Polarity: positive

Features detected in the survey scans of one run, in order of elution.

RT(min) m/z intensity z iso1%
10.63 973.425 4.2e3 - -
10.63 133.927 1.4e4 - -
10.63 126.971 1.1e4 - -
10.63 197.916 1.0e4 - -
10.63 238.943 1.0e4 - -
10.63 108.962 5.8e3 - -
10.63 259.895 5.6e3 - -
10.63 204.889 4.0e3 - -
10.63 177.955 3.9e3 - -
10.63 467.711 3.2e3 - -
10.63 279.859 2.9e3 - -
10.63 283.175 2.8e3 - -
10.64 247.167 1.9e4 - -
10.64 115.963 1.7e4 - -
10.64 125.083 1.2e4 - -
10.64 140.998 1.1e4 - -
10.64 91.505 9.8e3 - -
10.64 165.113 9.2e3 - -
10.64 99.513 7.9e3 - -
10.64 176.952 7.0e3 - -
10.64 149.082 6.4e3 - -
10.64 213.887 4.9e3 - -
10.64 201.975 4.9e3 - -
10.64 189.113 4.6e3 - -
10.64 190.108 3.7e3 - -
10.64 233.965 3.1e3 - -
10.64 298.863 2.7e3 - -
10.64 163.099 9.0e3 - -
10.64 279.092 8.0e3 - -
10.64 231.904 6.9e3 - -
10.64 117.959 6.0e3 - -
10.64 148.088 5.9e3 - -
10.64 282.907 3.9e3 - -
10.64 277.856 2.8e3 - -
10.64 91.008 2.7e3 - -
10.65 61.008 9.0e3 - -
10.65 156.985 8.3e3 - -
10.65 272.936 8.2e3 - -
10.65 101.950 5.3e3 - -
10.65 184.985 4.6e3 - -
